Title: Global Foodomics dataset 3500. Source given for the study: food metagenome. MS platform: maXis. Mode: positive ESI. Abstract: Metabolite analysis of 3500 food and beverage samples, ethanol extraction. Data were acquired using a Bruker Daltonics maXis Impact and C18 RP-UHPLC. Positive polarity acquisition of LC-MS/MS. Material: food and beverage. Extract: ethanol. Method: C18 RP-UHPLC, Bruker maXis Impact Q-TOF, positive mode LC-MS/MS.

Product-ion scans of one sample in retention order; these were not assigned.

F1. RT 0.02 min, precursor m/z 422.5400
| m/z | rel. int. |
|---|---|
| 149.0129 | 100 |
| 131.0012 | 82 |
| 167.0222 | 57 |
| 98.9743 | 27 |
| 134.9971 | 12 |
| 377.0203 | 11 |

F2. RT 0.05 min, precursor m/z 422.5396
| m/z | rel. int. |
|---|---|
| 149.0120 | 100 |
| 131.0007 | 80 |
| 167.0217 | 44 |
| 393.9709 | 16 |
| 415.9799 | 14 |
| 413.9710 | 13 |
| 331.9536 | 10 |
| 98.9741 | 10 |
| 351.9589 | 9 |

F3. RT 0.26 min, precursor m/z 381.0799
| m/z | rel. int. |
|---|---|
| 202.0607 | 100 |
| 201.0532 | 37 |
| 381.0804 | 28 |
| 203.0538 | 20 |
| 156.0365 | 16 |
| 171.0411 | 11 |
| 200.0454 | 11 |
| 193.0562 | 11 |
| 205.0683 | 10 |
| 192.0478 | 8 |
| 194.0718 | 7 |
| 239.0443 | 6 |
| 165.0419 | 6 |
| 129.0310 | 6 |
| 150.0373 | 5 |
| 138.0357 | 4 |
| 191.0411 | 4 |
| 162.0369 | 4 |
| 265.0790 | 4 |
| 163.0459 | 3 |
| 223.0681 | 3 |
| 184.0499 | 3 |
| 257.0537 | 3 |
| 155.0278 | 2 |
| 161.0291 | 2 |
| 127.0380 | 2 |
| 157.0400 | 2 |

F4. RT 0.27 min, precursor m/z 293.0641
| m/z | rel. int. |
|---|---|
| 202.0605 | 100 |
| 129.0309 | 37 |
| 156.0365 | 28 |
| 138.0354 | 23 |
| 239.0452 | 21 |
| 171.0415 | 20 |
| 120.0248 | 19 |
| 201.0528 | 16 |
| 193.0552 | 14 |
| 150.0368 | 13 |
| 165.0421 | 12 |
| 98.9743 | 9 |
| 221.0335 | 9 |
| 141.0302 | 7 |
| 257.0533 | 7 |
| 119.0174 | 7 |
| 192.0472 | 7 |
| 147.0311 | 6 |
| 163.0429 | 6 |
| 116.9857 | 5 |
| 223.0668 | 5 |
| 111.0206 | 5 |
| 158.9967 | 5 |
| 134.0219 | 5 |
| 203.0606 | 5 |
| 162.0381 | 5 |
| 184.0483 | 5 |
| 143.0261 | 5 |
| 194.0693 | 5 |
| 148.0393 | 5 |
| 132.0263 | 4 |
| 113.0185 | 4 |
| 191.0210 | 4 |
| 107.0181 | 4 |
| 161.0139 | 4 |
| 128.0232 | 4 |

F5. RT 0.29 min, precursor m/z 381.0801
| m/z | rel. int. |
|---|---|
| 202.0605 | 100 |
| 201.0529 | 23 |
| 156.0363 | 16 |
| 203.0538 | 15 |
| 171.0419 | 9 |
| 193.0552 | 9 |
| 192.0480 | 8 |
| 381.0801 | 8 |
| 200.0449 | 7 |
| 194.0712 | 7 |
| 205.0682 | 7 |
| 129.0306 | 6 |
| 138.0356 | 5 |
| 150.0370 | 5 |
| 165.0417 | 5 |
| 239.0447 | 5 |
| 163.0463 | 3 |
| 257.0547 | 3 |
| 223.0663 | 3 |
| 191.0395 | 3 |
| 265.0778 | 2 |
| 162.0359 | 2 |
| 141.0309 | 2 |
| 155.0294 | 2 |
| 184.0508 | 2 |

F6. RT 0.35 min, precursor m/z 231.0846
| m/z | rel. int. |
|---|---|
| 142.0854 | 100 |
| 229.1558 | 66 |
| 70.0648 | 11 |
| 114.0558 | 10 |
| 149.0148 | 7 |
| 231.0849 | 7 |
| 131.0190 | 7 |
| 124.0753 | 6 |
| 143.0893 | 5 |
| 98.9746 | 5 |
| 149.0670 | 5 |
| 120.0268 | 5 |
| 203.0809 | 4 |
| 184.1118 | 4 |
| 96.0792 | 4 |
| 185.0650 | 4 |
| 129.0313 | 4 |
| 132.0204 | 3 |
| 187.0461 | 3 |
| 183.0771 | 3 |
| 174.9891 | 3 |
| 101.0232 | 3 |
| 116.0700 | 3 |
| 146.9966 | 3 |
| 157.0485 | 3 |
| 121.0311 | 3 |
| 195.0356 | 3 |
| 170.0853 | 2 |

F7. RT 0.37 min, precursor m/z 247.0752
| m/z | rel. int. |
|---|---|
| 174.9922 | 100 |
| 193.0016 | 97 |
| 156.9802 | 46 |
| 128.9860 | 43 |
| 146.9958 | 28 |
| 110.9743 | 23 |
| 165.0063 | 20 |
| 138.9730 | 18 |
| 131.0003 | 16 |
| 211.0156 | 14 |
| 98.9718 | 13 |
| 158.9970 | 10 |
| 119.0186 | 9 |
| 138.0520 | 9 |
| 149.0651 | 8 |
| 159.0533 | 8 |
| 149.0138 | 8 |
| 144.0681 | 7 |
| 129.0295 | 7 |
| 202.0593 | 7 |
| 128.0252 | 7 |
| 174.9475 | 7 |
| 142.0476 | 6 |
| 103.0374 | 6 |
| 165.0444 | 6 |
| 136.0207 | 5 |

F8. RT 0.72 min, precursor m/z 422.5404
| m/z | rel. int. |
|---|---|
| 149.0128 | 100 |
| 131.0016 | 50 |
| 167.0221 | 48 |
| 98.9746 | 19 |
| 393.9646 | 17 |
| 331.9588 | 15 |
| 413.9834 | 15 |

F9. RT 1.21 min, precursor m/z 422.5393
| m/z | rel. int. |
|---|---|
| 149.0123 | 100 |
| 131.0021 | 58 |
| 167.0246 | 25 |
| 393.9734 | 17 |
| 221.0015 | 12 |
| 237.0283 | 11 |
| 112.9898 | 11 |
| 205.0070 | 10 |

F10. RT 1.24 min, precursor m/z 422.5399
| m/z | rel. int. |
|---|---|
| 149.0138 | 100 |
| 131.0019 | 69 |
| 167.0229 | 54 |
| 191.0207 | 16 |
| 98.9734 | 12 |
| 258.0034 | 12 |
| 187.0025 | 12 |
| 331.9539 | 12 |

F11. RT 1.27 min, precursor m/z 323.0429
| m/z | rel. int. |
|---|---|
| 164.9843 | 100 |
| 148.9889 | 47 |
| 261.0423 | 23 |
| 187.0054 | 19 |
| 205.0166 | 17 |
| 206.9973 | 17 |
| 163.0403 | 15 |
| 231.0332 | 15 |
| 150.9701 | 15 |
| 134.9752 | 14 |
| 116.9620 | 14 |
| 146.9723 | 12 |
| 162.9878 | 10 |
| 113.0229 | 8 |
| 176.9837 | 8 |
| 177.0215 | 7 |
| 246.9863 | 7 |
| 149.9901 | 7 |
| 144.9593 | 7 |
| 165.9818 | 6 |
| 167.0221 | 6 |
| 233.0373 | 6 |
| 131.0007 | 6 |
| 191.0263 | 6 |
| 145.0269 | 5 |
| 229.0180 | 5 |
| 203.0278 | 5 |
| 132.9555 | 5 |
| 141.0156 | 5 |
| 154.9853 | 5 |
| 166.9881 | 5 |
| 172.9901 | 5 |
| 177.9810 | 5 |
| 209.0338 | 5 |

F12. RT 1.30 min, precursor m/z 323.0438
| m/z | rel. int. |
|---|---|
| 164.9848 | 100 |
| 148.9897 | 39 |
| 205.0165 | 23 |
| 261.0449 | 20 |
| 206.9949 | 13 |
| 177.0219 | 12 |
| 134.9725 | 12 |
| 116.9633 | 12 |
| 165.9864 | 11 |
| 149.0107 | 11 |
| 159.0083 | 10 |
| 187.0063 | 10 |
| 146.9748 | 10 |
| 176.9890 | 9 |
| 163.0034 | 8 |
| 163.0393 | 7 |
| 219.0295 | 6 |
| 132.9587 | 5 |
| 229.0207 | 5 |
| 231.0315 | 5 |
| 189.0152 | 5 |
| 181.0176 | 5 |

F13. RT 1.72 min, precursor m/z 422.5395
| m/z | rel. int. |
|---|---|
| 149.0113 | 100 |
| 131.0009 | 76 |
| 167.0233 | 45 |
| 331.9564 | 17 |
| 112.9885 | 12 |
| 223.0486 | 11 |
| 254.9949 | 9 |
| 269.9363 | 9 |
| 168.0236 | 9 |

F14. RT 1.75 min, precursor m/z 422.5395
| m/z | rel. int. |
|---|---|
| 131.0010 | 100 |
| 149.0129 | 80 |
| 167.0227 | 74 |
| 297.9908 | 19 |
| 112.9894 | 17 |
| 100.9905 | 14 |
| 351.9599 | 13 |
| 295.0625 | 13 |
| 98.9743 | 12 |

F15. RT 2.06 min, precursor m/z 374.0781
| m/z | rel. int. |
|---|---|
| 163.0389 | 100 |
| 135.0437 | 19 |
| 145.0285 | 11 |
| 215.0558 | 8 |
| 164.0423 | 5 |

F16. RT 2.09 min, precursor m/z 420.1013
| m/z | rel. int. |
|---|---|
| 163.0389 | 100 |
| 149.0133 | 35 |
| 167.0235 | 24 |
| 131.0006 | 20 |
| 135.0437 | 15 |
| 164.0433 | 14 |
| 273.0311 | 11 |
| 116.9846 | 7 |
| 100.9925 | 6 |
| 134.9944 | 6 |
| 250.0544 | 5 |
| 249.0272 | 5 |
| 117.0356 | 5 |
| 307.9926 | 5 |
| 393.0569 | 5 |
| 98.9747 | 5 |
| 341.0594 | 5 |
| 145.0289 | 5 |

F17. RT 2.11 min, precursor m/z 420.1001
| m/z | rel. int. |
|---|---|
| 163.0398 | 100 |
| 131.0014 | 34 |
| 149.0123 | 29 |
| 135.0431 | 13 |
| 164.0414 | 12 |
| 273.0326 | 12 |
| 411.0571 | 11 |
| 167.0238 | 11 |
| 250.0508 | 11 |
| 387.0600 | 8 |
| 100.9891 | 7 |
| 255.0193 | 7 |
| 117.0334 | 6 |
| 213.0076 | 6 |
| 145.0277 | 6 |
| 331.9543 | 6 |
| 393.9669 | 5 |
| 203.0234 | 5 |
| 231.0176 | 5 |

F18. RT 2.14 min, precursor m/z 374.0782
| m/z | rel. int. |
|---|---|
| 163.0395 | 100 |
| 135.0424 | 13 |
| 145.0284 | 12 |
| 215.0516 | 7 |
| 89.0374 | 4 |
| 149.0149 | 4 |
| 164.0433 | 4 |

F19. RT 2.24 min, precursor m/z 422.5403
| m/z | rel. int. |
|---|---|
| 149.0128 | 100 |
| 131.0019 | 70 |
| 167.0238 | 49 |
| 163.0385 | 29 |
| 140.0666 | 17 |
| 223.0515 | 11 |
| 250.0582 | 10 |
| 393.9695 | 10 |
| 185.0248 | 10 |

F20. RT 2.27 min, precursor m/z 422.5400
| m/z | rel. int. |
|---|---|
| 131.0017 | 100 |
| 149.0126 | 99 |
| 167.0234 | 57 |
| 163.0398 | 25 |
| 415.9677 | 24 |
| 112.9885 | 21 |
| 98.9736 | 19 |
| 147.0447 | 14 |
| 413.9860 | 14 |
| 287.9508 | 12 |

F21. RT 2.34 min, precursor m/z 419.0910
| m/z | rel. int. |
|---|---|
| 149.0115 | 100 |
| 131.0015 | 89 |
| 295.0602 | 88 |
| 147.0439 | 32 |
| 194.0336 | 25 |
| 251.0671 | 23 |
| 267.0647 | 22 |
| 270.0814 | 21 |
| 313.0713 | 21 |

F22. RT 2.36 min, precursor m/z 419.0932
| m/z | rel. int. |
|---|---|
| 149.0131 | 100 |
| 295.0625 | 68 |
| 131.0017 | 65 |
| 269.0861 | 36 |
| 317.0837 | 24 |
| 147.0439 | 24 |
| 331.9647 | 23 |
| 251.0720 | 22 |
| 205.0363 | 20 |

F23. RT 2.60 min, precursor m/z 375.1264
| m/z | rel. int. |
|---|---|
| 375.1273 | 100 |
| 199.0926 | 15 |
| 163.0378 | 7 |
| 303.0761 | 5 |
| 241.1053 | 4 |
| 164.0426 | 4 |
| 149.0091 | 3 |
| 145.0281 | 3 |
| 219.0196 | 3 |
| 159.0348 | 3 |
| 131.0032 | 3 |
| 195.0555 | 3 |
| 233.0705 | 2 |
| 329.1253 | 2 |

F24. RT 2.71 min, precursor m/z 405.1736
| m/z | rel. int. |
|---|---|
| 405.1736 | 100 |
| 147.0438 | 46 |
| 164.9831 | 7 |
| 257.0343 | 5 |
| 291.0468 | 5 |

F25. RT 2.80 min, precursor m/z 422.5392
| m/z | rel. int. |
|---|---|
| 149.0114 | 100 |
| 131.0009 | 78 |
| 167.0239 | 48 |
| 177.0061 | 14 |
| 112.9910 | 12 |
| 168.0247 | 11 |
| 98.9758 | 11 |
| 209.1170 | 11 |
| 227.1287 | 10 |

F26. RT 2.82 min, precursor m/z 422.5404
| m/z | rel. int. |
|---|---|
| 131.0015 | 100 |
| 149.0125 | 97 |
| 167.0242 | 58 |
| 204.0458 | 35 |
| 177.0051 | 30 |
| 373.9716 | 27 |

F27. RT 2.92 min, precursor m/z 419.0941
| m/z | rel. int. |
|---|---|
| 216.1232 | 100 |
| 323.0570 | 77 |
| 295.0609 | 47 |
| 159.0658 | 43 |
| 217.1264 | 21 |
| 416.2291 | 19 |
| 149.0126 | 18 |
| 123.1165 | 18 |
| 271.0507 | 18 |
| 297.0777 | 16 |
| 131.0005 | 14 |
| 231.0186 | 14 |
| 115.0395 | 13 |
| 277.0440 | 13 |
| 324.0583 | 12 |
| 279.0688 | 12 |
| 102.0909 | 11 |
| 202.1065 | 11 |
| 249.0282 | 11 |
| 327.0733 | 10 |
| 195.0320 | 9 |
| 251.0679 | 9 |
| 167.0235 | 9 |
| 249.0558 | 8 |
| 267.0375 | 8 |
| 161.0127 | 7 |
| 203.0235 | 7 |
| 189.0089 | 7 |
| 250.0545 | 7 |
| 99.0432 | 7 |
| 208.0214 | 7 |
| 267.0667 | 6 |
| 298.0789 | 6 |
| 170.9982 | 6 |
| 296.0628 | 6 |
| 264.0477 | 6 |

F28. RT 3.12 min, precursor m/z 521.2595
| m/z | rel. int. |
|---|---|
| 209.1546 | 100 |
| 227.1644 | 27 |
| 210.1579 | 18 |
| 191.1446 | 17 |
| 149.0970 | 10 |
| 163.1475 | 6 |
| 151.1102 | 6 |
| 99.0780 | 6 |
| 228.1690 | 5 |
| 133.1007 | 5 |
| 177.1655 | 5 |
| 121.1008 | 4 |
| 85.0284 | 4 |
| 149.1336 | 4 |
| 277.0860 | 4 |
| 163.0403 | 3 |
| 181.1530 | 3 |
| 207.1411 | 3 |
| 109.0994 | 3 |
| 195.1721 | 3 |
| 429.1428 | 3 |
| 147.1173 | 3 |
| 150.1007 | 3 |
| 153.0921 | 3 |
| 225.1495 | 3 |
| 101.0605 | 3 |
| 145.0511 | 2 |
| 137.0944 | 2 |
| 135.1173 | 2 |
| 211.1665 | 2 |
| 192.1500 | 2 |
| 130.0597 | 2 |
| 173.1360 | 2 |
| 259.0782 | 2 |
| 135.0780 | 2 |
| 174.1384 | 2 |

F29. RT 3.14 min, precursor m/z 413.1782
| m/z | rel. int. |
|---|---|
| 413.1812 | 100 |
| 203.0546 | 33 |
| 251.1239 | 10 |
| 249.0304 | 9 |
| 163.0384 | 9 |
| 252.1313 | 5 |
| 180.0476 | 5 |

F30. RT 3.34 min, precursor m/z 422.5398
| m/z | rel. int. |
|---|---|
| 169.0864 | 100 |
| 227.1292 | 44 |
| 163.1131 | 31 |
| 149.0129 | 27 |
| 131.0009 | 22 |
| 181.1231 | 20 |
| 167.1075 | 12 |
| 209.1189 | 11 |
| 191.1076 | 11 |
| 167.0239 | 10 |
| 107.0852 | 10 |
| 170.0873 | 9 |
| 301.0977 | 9 |
| 185.1166 | 8 |
| 145.1021 | 7 |
| 112.9909 | 7 |
| 163.0401 | 6 |
| 98.9742 | 5 |
| 239.0940 | 5 |
| 241.0770 | 5 |
| 259.0858 | 5 |
| 97.0642 | 5 |
| 202.1076 | 4 |
| 257.1042 | 4 |
| 287.9514 | 4 |
| 228.1345 | 4 |
| 99.0424 | 4 |
| 113.0581 | 3 |
| 187.0400 | 3 |
| 265.0627 | 3 |
| 135.1158 | 3 |
| 127.0393 | 3 |
| 121.1022 | 3 |
| 125.0593 | 3 |

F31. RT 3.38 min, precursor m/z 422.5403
| m/z | rel. int. |
|---|---|
| 149.0130 | 100 |
| 131.0015 | 92 |
| 167.0224 | 57 |
| 420.1936 | 39 |
| 169.0874 | 22 |
| 202.1089 | 20 |
| 163.1136 | 15 |
| 308.0095 | 13 |
| 393.9736 | 13 |
| 168.0030 | 12 |
| 333.9500 | 11 |
| 237.0255 | 11 |
| 415.9662 | 10 |
| 98.9726 | 10 |

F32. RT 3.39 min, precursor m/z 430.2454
| m/z | rel. int. |
|---|---|
| 216.1242 | 100 |
| 159.0649 | 25 |
| 123.1163 | 13 |
| 115.0370 | 10 |
| 430.2438 | 10 |
| 217.1261 | 9 |
| 102.0910 | 7 |
| 267.1192 | 6 |
| 303.0509 | 5 |
| 242.1411 | 5 |
| 99.0421 | 4 |
| 298.1998 | 4 |
| 160.0701 | 3 |
| 176.0936 | 3 |
| 81.0691 | 3 |
| 84.0796 | 3 |
| 124.1174 | 2 |

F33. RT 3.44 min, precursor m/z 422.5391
| m/z | rel. int. |
|---|---|
| 131.0018 | 100 |
| 149.0113 | 79 |
| 167.0232 | 67 |
| 98.9733 | 19 |
| 100.9905 | 17 |
| 223.0499 | 15 |
| 413.9797 | 11 |

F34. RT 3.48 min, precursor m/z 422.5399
| m/z | rel. int. |
|---|---|
| 149.0115 | 100 |
| 131.0011 | 96 |
| 167.0232 | 68 |
| 98.9740 | 22 |
| 331.9526 | 22 |
| 393.9763 | 15 |
| 100.9929 | 12 |
| 413.9767 | 12 |
| 373.9680 | 11 |
| 289.9408 | 10 |

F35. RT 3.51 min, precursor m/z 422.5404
| m/z | rel. int. |
|---|---|
| 149.0126 | 100 |
| 131.0013 | 77 |
| 167.0239 | 66 |
| 413.9828 | 15 |
| 112.9920 | 12 |
| 331.9585 | 12 |
| 393.9710 | 12 |
| 98.9732 | 11 |
| 338.0099 | 8 |
| 125.9854 | 8 |
| 202.1073 | 8 |

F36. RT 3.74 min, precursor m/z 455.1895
| m/z | rel. int. |
|---|---|
| 455.1903 | 100 |
| 293.1365 | 55 |
| 203.0539 | 20 |
| 294.1392 | 11 |
| 275.1278 | 9 |
| 177.0087 | 5 |
| 231.1362 | 5 |
| 285.0993 | 4 |
| 131.0031 | 4 |
| 161.0977 | 3 |
| 249.1363 | 3 |
| 219.0184 | 3 |
| 204.0555 | 3 |

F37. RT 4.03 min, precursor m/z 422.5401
| m/z | rel. int. |
|---|---|
| 149.0126 | 100 |
| 131.0016 | 75 |
| 167.0225 | 51 |
| 98.9742 | 18 |
| 112.9913 | 14 |
| 119.0034 | 12 |
| 100.9894 | 11 |
| 393.9710 | 10 |
| 223.0506 | 10 |
| 132.0048 | 8 |
| 415.9691 | 8 |
| 289.9427 | 7 |
| 184.9882 | 6 |
| 240.9987 | 6 |
| 257.0370 | 6 |
| 185.0335 | 6 |
| 219.0137 | 6 |
| 116.9932 | 6 |

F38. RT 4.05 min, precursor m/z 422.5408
| m/z | rel. int. |
|---|---|
| 149.0123 | 100 |
| 131.0016 | 67 |
| 167.0228 | 54 |
| 112.9916 | 23 |
| 393.9698 | 21 |
| 413.9779 | 11 |
| 98.9733 | 10 |
| 331.9581 | 9 |
| 415.9726 | 9 |
| 177.0038 | 8 |
| 293.0453 | 8 |
| 223.0512 | 8 |
| 309.9541 | 8 |
| 185.0338 | 8 |
| 148.9815 | 7 |

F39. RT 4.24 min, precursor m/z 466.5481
| m/z | rel. int. |
|---|---|
| 98.9761 | 100 |
| 149.0144 | 59 |
| 189.0107 | 58 |
| 110.9759 | 51 |
| 116.9847 | 37 |
| 191.0247 | 37 |
| 241.0001 | 32 |
| 107.0493 | 31 |
| 237.0292 | 30 |
| 336.0418 | 30 |

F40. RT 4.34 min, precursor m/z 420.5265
| m/z | rel. int. |
|---|---|
| 149.0123 | 100 |
| 131.0018 | 78 |
| 167.0221 | 49 |
| 112.9895 | 17 |
| 223.0473 | 14 |
| 413.9807 | 12 |
| 98.9751 | 11 |
| 244.9314 | 10 |
| 415.9777 | 9 |
| 393.9556 | 9 |
